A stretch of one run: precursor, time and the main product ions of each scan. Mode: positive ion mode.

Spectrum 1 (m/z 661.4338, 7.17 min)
661.4345[100.0]
605.3696[29.9]
599.5007[1.6]
575.4977[0.6]
549.3169[16.3]
493.2499[7.9]
437.1842[4.4]
282.2716[0.7]
264.2680[4.6]

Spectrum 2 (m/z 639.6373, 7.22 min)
639.6383[100.0]
622.4114[8.3]
622.3123[29.7]
574.5125[2.4]
566.2465[4.0]
552.5330[11.0]
534.5254[22.0]
516.5182[1.5]
510.2942[1.9]
510.1888[4.2]
509.2838[1.6]
282.2795[1.6]
264.2704[7.5]
88.1132[51.0]

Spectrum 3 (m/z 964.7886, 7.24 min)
964.7912[45.5]
574.5150[100.0]
413.2664[17.7]

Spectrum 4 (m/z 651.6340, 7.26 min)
651.6334[19.9]
571.4681[8.6]
552.5405[43.2]
535.5230[3.8]
534.5184[100.0]
516.5129[4.7]
504.5188[3.2]
493.3488[3.6]
282.2802[9.8]
270.2786[4.4]
264.2707[48.3]
261.1407[5.3]
261.1060[6.8]
252.2704[9.1]

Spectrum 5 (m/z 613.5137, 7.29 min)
613.5088[100.0]
611.5612[12.1]
476.0214[4.6]
385.1666[5.5]
356.0759[4.0]
223.0966[3.1]
216.9742[4.1]
59.0638[23.4]

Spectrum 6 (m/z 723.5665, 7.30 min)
723.5563[92.6]
582.5426[100.0]
581.5384[20.8]
580.5349[30.1]
579.5430[2.1]

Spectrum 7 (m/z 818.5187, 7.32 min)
818.5204[36.0]
776.5045[13.4]
762.6015[4.5]
758.4931[100.0]
715.4503[16.3]
488.2496[3.0]
445.1984[3.3]
184.0735[2.7]

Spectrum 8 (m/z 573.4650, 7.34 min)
573.4705[100.0]
571.6642[1.2]
440.3901[1.8]
412.3501[11.4]
411.3427[3.2]
384.3190[21.3]
383.3141[10.1]
356.2885[7.1]
355.2824[4.1]
328.2618[2.3]
156.1472[1.1]
155.1451[2.4]
95.0872[0.8]
59.0633[27.8]

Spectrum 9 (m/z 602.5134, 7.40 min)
602.5214[100.0]
585.4079[4.4]
585.3157[8.8]
567.5772[4.3]
567.4881[5.8]
550.6358[8.5]
483.3619[2.7]
441.3737[3.8]
441.3388[2.5]
413.3426[4.9]
412.3533[2.5]
328.2593[4.4]
233.1681[2.8]
88.1142[77.9]

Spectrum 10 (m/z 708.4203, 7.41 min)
708.4146[100.0]
669.2070[1.8]
667.2371[35.9]
651.2098[2.4]
648.4479[2.7]
648.2592[1.7]
648.2053[1.4]
593.5200[3.3]
557.4514[3.7]
415.1250[0.8]
88.1129[18.8]

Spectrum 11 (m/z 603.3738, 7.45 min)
601.6140[8.4]
537.4000[4.0]
521.3820[49.0]
470.3439[3.7]
454.9775[7.3]
335.1783[7.9]
290.9484[2.9]
279.1139[14.4]
279.1027[2.9]
223.0535[9.0]
213.1081[8.8]
102.1269[4.3]
89.1179[18.7]
88.1137[100.0]

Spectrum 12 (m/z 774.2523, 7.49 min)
774.2516[100.0]
519.1404[7.4]
503.1130[3.9]
445.1182[25.4]
429.0892[15.1]
371.1004[39.0]
359.0295[4.4]
355.0691[36.0]
341.0191[10.3]
297.0783[3.5]
281.0506[7.4]
266.9983[3.7]
223.0680[2.8]
184.0745[6.7]

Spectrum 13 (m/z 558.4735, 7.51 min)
541.4202[26.8]
541.4017[50.1]
523.4761[51.1]
462.9794[29.8]
397.2992[62.9]
397.2669[18.4]
383.3257[39.2]
383.3041[22.6]
369.2990[31.0]
369.2661[81.3]
355.2870[97.9]
327.2491[20.9]
168.1225[15.0]
88.1135[100.0]

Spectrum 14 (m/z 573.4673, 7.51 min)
573.4714[100.0]
555.4355[1.2]
459.3072[5.7]
440.3814[1.4]
412.3464[11.1]
411.3427[5.8]
384.3376[2.4]
384.3166[21.5]
383.3167[16.0]
356.2888[5.5]
355.2846[3.1]
156.1458[0.9]
155.1430[1.5]
59.0630[33.6]

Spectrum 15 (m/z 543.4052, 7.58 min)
526.4008[6.4]
508.3363[100.0]
496.2925[12.3]
413.2656[45.1]
355.2824[2.6]
290.9539[7.1]
270.2784[13.7]
253.0356[8.8]
243.0172[2.2]
226.0020[6.2]
225.0049[10.4]
153.1414[15.4]
153.0640[93.4]
59.0626[11.2]

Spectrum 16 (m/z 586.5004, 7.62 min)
586.4960[100.0]
569.4237[12.4]
551.5096[3.5]
425.3901[3.8]
425.3613[17.0]
425.3216[6.5]
413.2779[6.4]
413.2619[6.6]
397.2965[3.9]
383.3155[4.8]
355.2807[7.4]
327.2512[10.1]
88.1134[50.2]
59.0627[4.1]

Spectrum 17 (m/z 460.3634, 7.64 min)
460.3606[61.8]
355.2873[59.4]
327.2517[85.9]
299.2193[100.0]
299.1871[13.0]
298.2786[10.1]
271.1904[81.5]
201.1465[5.0]
155.1495[4.4]
155.1064[10.9]
127.1117[23.0]
99.0816[5.8]
69.0432[2.9]
57.0717[6.6]

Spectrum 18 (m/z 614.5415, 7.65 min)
614.5332[100.0]
579.3704[51.3]
563.3380[25.3]
521.2625[60.8]
517.3727[32.3]
489.0456[23.6]
453.3931[68.1]
425.3317[22.0]
377.3438[20.7]
357.0940[20.1]
327.2505[19.3]
282.9936[17.9]
281.0118[26.8]
88.1128[23.3]

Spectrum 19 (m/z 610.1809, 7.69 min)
610.1807[100.0]
495.0468[1.3]
400.9828[4.7]
355.0685[61.9]
281.0532[8.4]
268.9694[1.9]
267.0020[10.9]
221.0917[2.6]
221.0784[6.6]

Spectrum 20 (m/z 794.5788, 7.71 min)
794.5778[100.0]
777.3792[7.6]
717.2786[4.9]
699.2905[12.1]
663.4605[7.0]
609.6052[6.8]
609.5756[10.1]
608.3845[1.7]
556.5132[3.2]
184.0733[1.9]
132.1376[56.5]
131.0780[1.6]
130.9989[1.6]
88.1139[4.3]

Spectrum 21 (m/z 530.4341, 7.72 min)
530.4415[23.3]
495.4156[15.0]
369.2966[69.2]
369.2735[19.5]
369.2581[8.6]
355.2814[100.0]
341.2759[43.7]
341.2267[37.4]
327.2664[12.2]
327.2450[18.3]
127.1168[7.6]
102.1265[4.6]
88.1138[4.2]
59.0606[3.5]

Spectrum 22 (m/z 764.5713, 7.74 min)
764.5678[100.0]
579.5345[53.2]
340.2857[1.2]
102.1286[13.3]

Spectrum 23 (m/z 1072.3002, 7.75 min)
1072.3096[100.0]
1037.3008[6.8]
1037.2678[8.4]
664.4414[3.0]
663.4822[3.6]
663.4553[2.8]
503.1082[5.8]
445.1374[4.7]
445.1151[7.4]
429.0871[9.1]
371.1001[14.6]
355.0709[14.7]
341.0110[2.3]
281.0517[3.5]

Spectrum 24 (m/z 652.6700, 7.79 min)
652.6661[100.0]
617.5959[3.1]
611.4156[2.1]
565.6013[2.7]
565.5755[4.0]
565.5546[2.0]
355.2787[1.6]
310.3151[1.3]
263.1580[2.0]
261.0992[3.5]
186.8266[1.7]
133.0861[1.9]
88.1137[21.6]
59.0618[1.9]

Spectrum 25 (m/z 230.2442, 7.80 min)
195.1344[73.3]
177.1501[17.5]
91.0620[25.0]
59.0623[30.2]
58.0742[50.0]
58.0665[100.0]

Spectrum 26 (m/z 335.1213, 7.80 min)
275.1519[18.4]
274.9671[36.8]
256.9645[100.0]
230.9583[5.6]
149.0241[53.6]
98.9771[11.0]

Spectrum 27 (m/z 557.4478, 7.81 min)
557.4548[100.0]
167.0813[27.0]
59.0780[7.3]
59.0623[50.0]

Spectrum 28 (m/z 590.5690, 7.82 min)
590.5676[100.0]
573.4007[13.5]
471.3554[2.8]
391.3711[4.5]
391.3390[3.2]
377.3201[4.0]
291.2366[1.7]
200.2452[2.6]
200.2346[13.6]
195.1456[2.3]
195.1235[30.0]
177.1065[7.5]
133.0863[5.3]
89.0617[3.3]

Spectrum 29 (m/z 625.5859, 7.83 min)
625.5908[100.0]
569.2891[12.6]
538.1668[6.1]
88.1165[6.2]
59.0731[3.1]
59.0621[4.1]

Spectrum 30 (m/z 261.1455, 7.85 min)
201.0775[9.6]
201.0280[21.6]
200.0192[11.9]
177.0062[11.2]
160.0374[8.6]
160.0029[33.6]
159.0259[16.0]
158.9991[8.4]
141.0042[21.1]
140.9710[8.0]
140.0027[21.7]
116.9874[4.6]
100.0003[5.1]
98.9759[100.0]

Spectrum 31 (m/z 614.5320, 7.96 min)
614.5279[100.0]
597.4601[12.4]
597.3926[16.9]
579.3765[25.7]
563.3567[4.4]
563.3323[10.9]
453.3713[6.9]
355.2898[6.9]
327.2559[8.9]
313.0354[5.7]
309.0846[5.3]
297.0090[9.5]
281.0154[7.7]
88.1143[44.9]

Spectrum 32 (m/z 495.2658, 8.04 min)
413.2661[100.0]
374.9422[7.7]
318.9938[2.2]
301.1429[5.5]
216.9527[3.0]

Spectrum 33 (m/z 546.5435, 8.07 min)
546.5439[100.0]
529.3566[2.8]
427.3024[4.9]
385.3218[31.6]
385.2603[5.7]
384.3163[20.5]
383.3156[6.8]
357.2925[46.1]
356.2859[24.5]
355.2852[13.5]
333.2990[8.2]
151.0966[55.6]
133.0847[5.6]
89.0610[8.9]

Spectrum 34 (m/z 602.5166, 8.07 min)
602.5211[100.0]
567.5065[4.9]
537.2528[3.2]
455.3177[2.9]
427.3076[1.4]
413.3425[2.8]
211.0730[4.0]
102.1347[3.5]
102.1260[4.5]
88.1124[47.5]

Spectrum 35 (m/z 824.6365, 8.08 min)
824.6404[16.8]
751.5641[10.3]
751.5266[6.6]
579.5339[100.0]

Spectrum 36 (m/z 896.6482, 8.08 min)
860.5410[3.5]
840.5844[7.0]
784.5515[10.1]
784.5211[22.5]
537.3951[2.8]
219.1752[100.0]

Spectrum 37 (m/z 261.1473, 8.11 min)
201.0593[5.4]
201.0262[8.7]
182.9024[6.9]
160.0350[12.9]
160.0024[35.9]
159.0325[19.0]
158.9961[31.3]
158.0146[5.3]
141.0352[6.0]
141.0059[29.5]
140.0009[27.1]
99.9791[35.6]
98.9752[100.0]
56.9709[7.8]

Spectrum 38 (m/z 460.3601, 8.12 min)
460.3590[79.4]
383.3125[4.0]
363.3130[3.0]
363.3030[3.9]
355.2863[27.8]
355.2576[3.9]
327.2513[53.5]
299.2210[100.0]
299.1842[6.0]
271.1896[60.6]
243.1491[2.7]
155.1436[4.4]
127.1118[10.3]
88.1122[4.7]

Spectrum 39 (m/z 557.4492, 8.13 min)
557.4504[100.0]
540.1740[9.3]
516.5125[6.8]
496.9664[8.9]
415.2615[18.4]
413.2536[10.2]
310.2809[1.8]
301.2266[5.2]
191.1766[1.4]
167.1520[6.5]
167.0814[5.2]
59.0629[54.9]

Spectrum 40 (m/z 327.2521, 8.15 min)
327.2546[100.0]
266.9858[10.6]
251.0404[2.0]
251.0004[3.1]
224.9751[2.2]
215.0249[4.1]
187.0281[2.4]
153.0676[3.3]
152.0621[5.6]
127.1135[8.8]
98.9880[3.5]
77.0405[1.0]
67.0565[2.1]
57.0721[12.8]

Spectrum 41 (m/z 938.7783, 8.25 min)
938.7751[21.7]
548.5010[56.9]
531.4745[5.7]
475.4139[32.9]
419.3505[18.8]
408.3105[3.7]
391.2832[100.0]
279.1589[8.2]
261.1500[3.3]
167.0701[2.3]
167.0337[3.7]
149.0231[10.7]
113.1331[2.2]

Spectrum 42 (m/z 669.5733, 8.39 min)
669.5719[100.0]
611.5045[2.9]
609.1859[2.9]
535.5399[5.4]
414.2583[4.8]
413.2711[15.5]
282.2847[3.9]
279.1362[5.9]
279.0930[55.8]
149.0199[1.8]
88.1136[12.1]
59.0711[7.2]
59.0634[30.8]

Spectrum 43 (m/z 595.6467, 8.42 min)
595.6429[100.0]
578.6052[3.4]
578.5922[5.1]
578.4871[30.4]
577.4814[4.1]
560.5270[3.4]
535.2245[3.9]
518.4720[9.1]
310.3087[10.5]
97.0965[2.2]
88.1133[73.0]
59.0643[5.0]

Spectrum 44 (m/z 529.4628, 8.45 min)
529.4571[100.0]
511.4992[2.6]
487.4804[2.6]
473.3985[13.0]
413.2708[6.5]
346.1100[2.2]
277.1833[4.9]
259.1686[34.2]
221.1180[23.9]
203.1079[9.6]
165.0535[27.8]
147.0443[13.1]
139.1226[22.3]
59.0625[22.3]

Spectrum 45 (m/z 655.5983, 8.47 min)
655.5972[100.0]
638.3338[2.3]
638.3158[5.3]
638.2914[9.4]
549.4156[11.9]
526.1710[3.4]
521.3746[8.2]
494.4330[6.6]
493.4512[2.6]
493.3383[3.3]
410.3318[2.4]
356.2905[8.4]
355.2844[3.4]
59.0631[25.0]

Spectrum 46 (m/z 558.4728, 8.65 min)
541.4370[4.6]
541.3828[18.4]
462.9827[12.8]
397.2973[6.6]
383.3234[41.3]
369.2970[11.4]
369.2726[11.4]
355.2936[11.2]
355.2810[57.8]
327.2404[10.7]
127.1095[8.9]
88.1136[100.0]
59.0720[4.6]
59.0642[30.4]

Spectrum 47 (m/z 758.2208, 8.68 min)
758.2184[100.0]
503.1068[11.3]
429.0879[8.1]
415.0381[4.9]
359.0301[0.9]
355.0686[5.0]
341.0174[6.5]
326.9644[1.2]
299.0620[2.7]
295.1049[1.0]
281.0513[12.2]
221.0842[3.0]
207.0302[0.8]
147.0649[1.0]

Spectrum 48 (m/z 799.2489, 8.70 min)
799.2443[100.0]
769.9559[1.4]
755.1074[1.4]
736.9206[2.6]
692.9583[3.0]
676.8178[2.5]
634.9599[2.3]
392.2925[5.6]
391.2825[23.1]
279.1602[2.9]
167.0381[1.5]
167.0294[1.6]
149.0248[7.2]
59.0636[10.1]

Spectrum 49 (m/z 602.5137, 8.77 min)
602.5201[100.0]
483.3711[8.5]
441.3935[10.2]
440.3845[4.1]
413.2909[3.9]
412.3460[5.9]
385.3211[3.8]
384.3203[5.7]
355.2815[3.7]
306.1617[6.8]
212.1447[2.8]
212.1201[2.8]
102.1296[6.9]
88.1134[64.4]

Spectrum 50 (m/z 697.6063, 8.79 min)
697.6033[100.0]
662.6617[2.6]
611.2308[2.5]
582.5490[12.1]
582.5280[7.6]
580.5417[1.2]
413.2679[4.1]
263.0230[2.4]
59.0623[21.0]
58.8914[0.8]

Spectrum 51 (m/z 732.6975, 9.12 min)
732.6987[100.0]
730.3326[1.5]
715.6845[1.7]
715.6006[2.4]
715.5743[1.5]
715.4824[1.5]
714.7087[1.1]
697.6814[0.7]
681.4323[0.9]
667.4312[0.7]
667.4018[0.7]
645.6031[1.1]
463.3097[1.5]
88.1130[15.3]

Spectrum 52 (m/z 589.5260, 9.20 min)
589.5186[100.0]
587.6194[1.3]
572.5561[1.7]
554.5497[1.2]
529.2714[0.8]
529.1974[1.2]
521.3810[2.8]
507.3335[1.6]
469.1634[1.5]
427.3063[0.7]
413.2609[3.5]
199.1787[1.2]
199.1478[1.2]
59.0627[15.3]

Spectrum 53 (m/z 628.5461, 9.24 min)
628.5451[100.0]
611.3983[6.8]
569.3522[6.5]
467.4065[51.2]
439.3786[60.4]
411.3622[2.8]
411.3358[52.7]
383.3129[28.1]
371.1095[13.2]
355.2892[52.3]
327.2600[22.3]
327.2454[7.4]
183.1803[3.7]
102.1297[15.2]

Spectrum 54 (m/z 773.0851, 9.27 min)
773.0884[100.0]
754.5598[10.1]
730.5714[3.9]
712.5516[7.9]
641.6570[6.1]
641.6212[5.8]
640.6349[7.9]
613.8757[13.8]
612.8818[30.2]
432.2920[6.0]
353.2207[7.2]
352.2202[12.6]
115.0867[5.6]
114.0926[4.8]

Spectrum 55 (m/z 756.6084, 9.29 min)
756.6022[100.0]
714.5946[2.4]
696.5825[36.3]
416.3086[1.3]
397.2906[1.9]
355.2516[5.8]
337.2410[17.9]

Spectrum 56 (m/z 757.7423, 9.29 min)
757.7399[59.2]
715.5973[5.6]
697.5825[100.0]
696.5856[6.8]
398.2926[3.8]
397.2896[2.6]
356.2539[7.5]
355.2517[9.4]
338.2452[19.9]
337.2408[26.7]
100.1125[17.3]

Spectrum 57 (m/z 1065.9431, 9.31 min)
1065.9337[22.8]
675.6625[27.0]
658.6350[3.6]
640.6263[68.0]
408.3080[4.1]
391.2835[100.0]
360.3513[4.1]
279.1581[6.2]
261.1477[3.2]
167.0335[3.0]
149.0233[8.8]

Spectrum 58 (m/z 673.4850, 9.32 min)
638.6129[100.0]
358.3625[4.9]
358.3389[13.3]

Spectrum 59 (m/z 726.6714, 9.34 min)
726.6779[100.0]
709.5847[4.8]
685.4452[20.1]
685.4202[4.1]
666.6604[6.7]
559.5772[5.1]
414.2731[5.5]
413.2753[6.1]
336.3292[2.7]
336.1248[12.0]
335.1162[10.4]
88.1133[5.1]
69.0485[24.9]
59.0627[3.9]

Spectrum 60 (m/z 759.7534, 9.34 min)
759.7584[93.3]
741.6815[3.7]
714.5956[2.5]
699.6078[4.8]
699.5682[2.7]
697.5892[7.7]
696.5818[13.6]
369.3076[2.8]
355.2571[2.0]
337.2426[5.6]
102.1287[100.0]
100.1123[2.1]

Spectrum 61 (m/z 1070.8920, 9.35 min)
1070.8890[100.0]
680.6199[85.1]
680.4730[2.3]
663.4495[5.1]
413.2660[81.7]

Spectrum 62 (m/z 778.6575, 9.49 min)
778.6559[84.7]
761.6290[30.2]
760.6453[3.4]
743.6193[100.0]
725.6082[7.5]
507.3347[2.8]
491.3369[16.7]
489.3208[2.9]
479.3027[3.9]
473.3280[16.5]
461.2921[4.6]
237.0429[9.5]
221.0474[12.2]
209.0118[2.7]

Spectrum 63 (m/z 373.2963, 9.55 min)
355.2815[19.3]
290.9507[11.7]
289.9515[32.0]
271.9389[100.0]
271.0847[11.2]
268.9708[8.4]
256.9662[11.0]
229.1756[10.3]
220.9711[5.1]
201.1505[17.0]
184.9658[7.0]
98.9766[13.6]
88.1148[12.0]
59.0636[6.6]

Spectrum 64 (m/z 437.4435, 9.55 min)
420.3322[14.3]
402.3169[10.5]
377.2399[16.9]
377.1986[10.1]
360.3244[13.2]
351.1291[9.8]
350.3427[6.5]
316.9882[6.2]
274.9725[14.4]
256.9620[88.9]
149.0232[9.9]
127.1506[3.9]
102.1254[5.3]
88.1137[100.0]

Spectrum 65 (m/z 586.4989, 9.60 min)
586.5015[100.0]
569.4225[6.6]
568.1977[2.8]
551.5029[6.7]
526.3514[2.0]
425.3551[4.1]
425.3461[1.8]
413.2662[8.0]
411.3349[1.8]
327.2518[5.8]
243.2274[1.8]
102.1295[3.4]
88.1129[81.2]
59.0646[2.9]

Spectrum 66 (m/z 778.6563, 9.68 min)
778.6526[96.9]
761.6257[26.6]
760.6426[4.5]
743.6187[100.0]
731.5776[4.8]
725.6158[5.8]
507.3318[4.6]
491.3371[16.7]
489.3288[2.4]
473.3273[17.8]
461.2949[2.7]
253.0381[2.5]
237.0426[9.1]
221.0474[9.8]

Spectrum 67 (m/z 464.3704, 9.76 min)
464.3690[59.8]
447.3574[20.6]
447.1074[14.1]
431.0877[12.1]
429.0847[12.1]
361.0405[14.8]
343.0142[13.8]
341.0158[6.0]
257.0286[5.5]
171.1371[14.2]
149.0239[17.6]
102.1284[8.0]
88.1153[12.3]
74.0987[100.0]

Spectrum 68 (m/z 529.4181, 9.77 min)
529.4214[100.0]
487.3042[11.5]
473.1855[11.4]
469.2838[8.5]
469.1981[36.8]
469.0989[11.3]
468.9827[11.3]
398.0215[13.0]
356.9567[9.9]
304.8813[11.4]
221.1161[7.8]
139.1246[35.4]
102.1274[9.9]
59.0641[60.3]

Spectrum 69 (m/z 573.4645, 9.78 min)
513.2232[4.5]
412.3534[38.1]
411.3465[14.0]
384.3181[100.0]
383.3163[52.0]
356.2875[30.2]
355.2837[20.3]
328.2535[5.1]
327.2528[3.1]
156.1474[4.4]
155.1431[6.7]
102.1276[6.0]
95.0897[2.9]
59.0630[22.1]

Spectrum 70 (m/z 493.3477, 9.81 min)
493.3509[71.8]
476.3022[3.1]
349.2374[5.5]
327.2485[6.6]
103.1320[26.0]
102.1284[100.0]
60.0825[2.2]

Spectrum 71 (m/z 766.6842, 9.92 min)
766.6906[100.0]
749.5085[4.4]
605.5464[3.9]
581.5473[16.2]
580.5361[4.4]
579.5297[4.9]
549.4856[15.3]
523.4722[9.4]
521.4566[28.8]
509.4558[4.1]
495.4383[16.6]
493.4232[15.1]
467.4100[17.0]
465.3943[4.1]

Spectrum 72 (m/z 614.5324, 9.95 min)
614.5291[100.0]
597.4583[13.1]
597.3879[34.8]
579.5336[56.2]
579.3696[20.8]
563.3415[37.1]
521.2709[14.4]
453.3948[35.7]
425.3480[7.2]
355.2836[10.1]
341.3110[7.8]
313.2759[14.0]
281.0160[15.6]
88.1128[50.9]

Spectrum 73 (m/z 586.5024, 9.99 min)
586.4950[100.0]
569.5071[2.5]
569.4198[15.5]
568.2784[4.4]
551.5059[8.1]
425.3611[16.9]
413.2687[9.9]
397.3007[6.9]
397.2585[2.1]
355.2887[2.0]
327.2540[4.5]
88.1133[80.6]
59.0636[2.4]

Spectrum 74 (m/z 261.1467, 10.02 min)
242.9545[12.2]
220.0589[18.6]
201.0702[23.1]
201.0285[12.0]
180.9766[10.5]
160.0368[22.2]
160.0005[47.9]
159.0330[28.4]
158.9964[46.6]
141.0045[30.1]
139.9994[17.4]
116.9845[10.8]
99.9792[39.5]
98.9751[100.0]

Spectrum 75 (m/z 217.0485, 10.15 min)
217.0470[8.1]
176.0234[10.5]
175.9850[12.7]
175.0341[3.4]
158.0123[72.2]
157.0201[5.4]
133.9740[6.2]
116.9848[5.6]
115.9657[5.0]
98.9759[100.0]
97.9939[4.2]
71.9548[4.1]
56.9683[3.6]
54.9893[4.2]

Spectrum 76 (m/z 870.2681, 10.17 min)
870.2623[100.0]
834.8555[2.4]
834.6699[1.8]
810.0280[1.8]
738.0504[2.3]
614.8934[3.9]
613.8924[25.2]
612.8819[4.7]
597.8707[4.1]
566.8337[2.0]
566.8129[4.0]
565.8060[47.4]
564.7983[5.7]
367.0028[1.8]

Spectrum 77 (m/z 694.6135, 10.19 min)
694.6107[48.5]
677.5877[13.4]
579.5312[100.0]
485.3976[2.7]
457.3663[6.0]
417.3359[2.9]
219.1377[2.2]
153.0902[2.6]

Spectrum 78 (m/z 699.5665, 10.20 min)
699.5672[100.0]
663.6709[0.7]
639.2967[0.5]
639.2217[0.5]
639.1945[0.9]
638.5939[0.5]
601.5176[21.7]
579.5327[18.1]
521.3870[0.7]
429.2400[0.9]
309.1316[1.4]
120.9659[0.7]

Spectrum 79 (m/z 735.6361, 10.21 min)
735.6387[100.0]
733.2562[2.3]
718.7552[8.5]
700.7294[3.7]
700.4121[4.5]
675.5255[2.2]
675.3182[2.2]
640.3195[7.2]
628.2689[9.2]
610.2604[4.7]
375.9940[3.3]
357.9788[3.7]
356.9747[3.7]
59.0627[14.5]

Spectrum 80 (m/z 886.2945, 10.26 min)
886.2949[100.0]
614.8947[2.4]
613.8912[28.1]
612.8862[2.4]
582.8389[4.6]
581.8350[53.1]
580.8284[4.6]

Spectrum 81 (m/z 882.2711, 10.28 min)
882.2717[100.0]
846.8124[0.8]
778.1427[1.0]
612.8973[3.5]
612.8655[2.0]
611.8788[6.0]
611.8485[1.4]
610.8726[11.8]
609.8638[7.6]
580.8278[9.3]
579.8206[13.5]
578.8174[16.8]
577.8039[13.0]
576.8138[0.9]

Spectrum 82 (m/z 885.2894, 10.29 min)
885.2878[100.0]
613.9172[1.5]
613.8909[8.8]
612.8834[19.4]
611.8888[1.7]
582.8442[2.3]
581.8332[17.5]
580.8262[31.7]
579.8223[2.2]

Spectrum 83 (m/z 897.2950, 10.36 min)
897.2920[100.0]
613.8986[0.6]
612.8845[2.4]
611.8850[2.3]
610.8671[5.3]
609.8673[6.9]
608.8580[7.9]
607.8538[0.8]
597.8622[3.2]
596.8549[6.7]
595.8476[8.7]
594.8450[14.4]
593.8395[15.4]
592.8286[14.7]

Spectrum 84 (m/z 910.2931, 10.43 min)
910.2982[100.0]
613.8924[1.5]
612.8842[2.3]
611.8768[6.1]
610.8732[9.4]
609.8648[12.3]
608.8591[13.0]
607.8517[16.2]
606.8431[17.8]
605.8400[14.7]
604.8331[1.1]

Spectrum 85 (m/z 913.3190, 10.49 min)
913.3180[100.0]
910.3807[0.8]
614.8936[0.8]
613.8914[6.8]
612.8842[14.7]
611.8777[24.5]
610.8723[36.4]
609.8663[40.2]
608.8596[37.5]
607.8528[3.7]

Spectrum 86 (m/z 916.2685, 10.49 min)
913.3956[3.2]
614.8937[8.2]
613.8905[56.2]
612.8840[95.2]
611.8772[100.0]
610.8726[20.2]
609.8685[3.1]

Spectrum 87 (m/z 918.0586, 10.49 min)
614.8952[12.8]
613.8905[100.0]
612.8843[53.5]
611.8777[5.4]

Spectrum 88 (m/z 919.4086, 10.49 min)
916.3889[3.0]
615.9014[16.0]
614.8936[100.0]
613.8901[80.6]
612.8865[11.8]

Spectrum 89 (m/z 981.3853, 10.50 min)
981.3834[100.0]
964.7426[8.8]
963.7390[3.0]
923.3010[19.5]
922.3694[2.5]
922.3043[23.7]
922.2636[5.1]
921.2920[2.6]
655.4919[1.1]
89.1205[0.6]
88.1130[14.5]
80.0488[0.9]

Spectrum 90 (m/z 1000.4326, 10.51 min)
1000.4302[100.0]
918.3275[0.5]
918.2739[4.8]
614.8894[1.3]
613.8869[0.7]
103.1299[0.8]
102.1293[14.8]
100.1123[2.0]

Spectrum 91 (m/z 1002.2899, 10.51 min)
1002.2908[78.2]
999.1134[3.0]
985.3784[4.4]
958.2582[5.8]
920.2863[100.0]
920.2335[2.1]
919.2844[5.7]
917.2902[5.0]
917.2469[2.8]
649.8673[2.4]
613.9011[2.9]
612.8892[2.9]
103.1283[2.1]
102.1284[79.8]

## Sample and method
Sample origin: Homo sapiens
Study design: Human vitreous was collected during surgery from patients with different eye diseases and profiled for amino acids and lipids. The design compares diagnosis groups: epiretinal membrane, proliferative diabetic retinopathy and retinal detachment. No treatments were applied.
Sample: material: vitreous body; method: positive mode; clinical group: retinal detachment
Project: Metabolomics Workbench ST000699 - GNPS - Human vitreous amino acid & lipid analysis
